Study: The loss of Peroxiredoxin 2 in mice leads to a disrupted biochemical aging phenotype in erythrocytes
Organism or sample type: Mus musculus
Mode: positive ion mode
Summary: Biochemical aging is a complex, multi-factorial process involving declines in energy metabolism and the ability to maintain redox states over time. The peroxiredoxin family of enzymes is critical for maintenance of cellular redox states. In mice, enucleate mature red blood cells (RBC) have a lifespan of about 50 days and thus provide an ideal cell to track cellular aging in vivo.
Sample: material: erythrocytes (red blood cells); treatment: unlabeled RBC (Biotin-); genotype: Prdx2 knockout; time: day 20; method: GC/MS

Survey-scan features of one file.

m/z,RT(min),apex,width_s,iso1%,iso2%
185.2,3.03,8.2e6,2,-,-
113.8,3.03,2.7e6,2,-,-
180.3,3.03,4.0e5,2,-,-
184.3,3.03,4.0e6,1,-,-
97.0,3.03,7.6e5,2,-,-
253.3,3.03,3.8e5,1,-,-
80.0,3.04,9.8e5,1,-,-
128.6,3.04,5.1e5,2,-,-
142.5,3.04,3.7e5,2,-,-
221.1,3.05,6.7e7,1,21,12
205.1,3.05,4.4e6,1,-,-
207.1,3.05,1.3e6,1,17,9
218.6,3.05,1.2e6,1,-,-
225.2,3.05,4.1e5,1,-,-
220.1,3.05,3.9e6,1,-,-
206.2,3.05,1.2e6,1,-,-
95.0,3.05,1.1e6,1,-,-
204.2,3.05,5.5e5,1,-,-
129.1,3.11,4.1e5,2,-,-
143.4,3.11,3.7e5,2,-,-
130.1,3.12,4.4e6,1,-,-
144.2,3.12,1.5e6,2,-,-
151.0,3.14,8.3e5,1,-,-
58.1,3.16,1.7e6,1,-,-
72.0,3.16,3.0e6,4,-,-
147.1,3.18,8.8e6,1,17,8
153.0,3.18,5.0e6,1,16,-
155.0,3.18,1.8e6,1,13,7
66.0,3.18,8.9e5,1,-,-
131.0,3.18,8.5e5,1,-,-
146.2,3.18,7.6e5,2,-,-
181.1,3.18,7.4e5,1,13,-
152.2,3.18,7.3e5,1,-,-
145.7,3.18,5.5e5,2,-,-
93.0,3.18,3.9e5,1,-,-
52.1,3.18,3.6e5,1,-,-
183.0,3.18,3.5e5,1,-,-
151.1,3.18,3.4e5,1,-,-
137.1,3.18,3.3e5,1,19,-
116.1,3.20,3.9e5,1,-,-
56.1,3.30,1.4e6,1,-,-
69.1,3.30,6.8e5,1,-,-
144.2,3.30,5.2e5,1,-,-
89.1,3.31,6.0e5,1,13,8
143.1,3.35,5.4e5,2,-,-
147.1,3.37,1.2e7,1,13,6
203.2,3.37,1.2e6,1,21,11
66.1,3.37,9.7e5,1,-,-
146.0,3.37,7.2e5,1,-,-
131.0,3.37,6.8e5,1,17,-
114.1,3.37,5.7e5,1,-,-
58.1,3.39,9.9e6,1,-,-
101.1,3.39,7.4e6,1,-,-
86.1,3.39,3.6e6,1,6,-
56.1,3.39,1.1e6,2,-,-
57.1,3.39,7.9e5,2,-,-
73.0,3.41,3.1e7,1,-,-
70.1,3.41,2.2e7,1,8,15
144.1,3.41,1.5e7,1,10,5
159.1,3.41,9.1e6,1,14,4
75.0,3.41,8.3e6,1,8,-
116.0,3.41,6.3e6,1,12,4
102.1,3.41,4.9e6,1,14,4
74.1,3.41,4.4e6,1,-,-
69.1,3.41,3.5e6,1,-,-
158.2,3.41,2.7e6,1,-,-
59.1,3.41,2.1e6,1,-,-
157.8,3.41,1.6e6,2,-,-
100.1,3.41,1.3e6,2,-,-
68.1,3.41,1.3e6,1,-,-
143.0,3.41,8.6e5,1,-,-
142.3,3.41,7.1e5,1,-,-
131.1,3.41,6.4e5,1,-,-
61.1,3.41,5.5e5,1,-,-
55.1,3.41,5.5e5,1,-,-
60.1,3.41,5.2e5,1,-,-
64.5,3.41,4.4e5,1,-,-
114.8,3.41,4.8e5,1,-,-
157.2,3.41,4.5e5,1,-,-
54.1,3.41,3.5e5,2,-,-
129.4,3.44,7.6e5,1,-,-
130.1,3.45,5.4e6,1,13,-
158.2,3.45,8.2e5,1,-,-
59.1,3.45,6.0e5,1,-,-
174.1,3.50,2.5e7,1,19,8
100.0,3.50,2.3e7,1,9,4
73.0,3.50,2.0e7,1,8,-
59.1,3.50,6.9e6,1,6,3
86.1,3.50,3.7e6,1,13,4
130.0,3.50,2.5e6,1,-,-
173.1,3.50,2.2e6,1,-,-
72.0,3.50,1.7e6,2,-,-
189.2,3.50,1.1e6,1,-,-
172.3,3.50,1.1e6,1,-,-
117.1,3.50,1.0e6,1,17,10
131.1,3.50,1.0e6,1,-,-
58.1,3.50,7.8e5,1,-,-
85.1,3.50,7.7e5,2,-,-
116.1,3.50,6.6e5,1,-,-
114.1,3.50,6.2e5,2,-,-
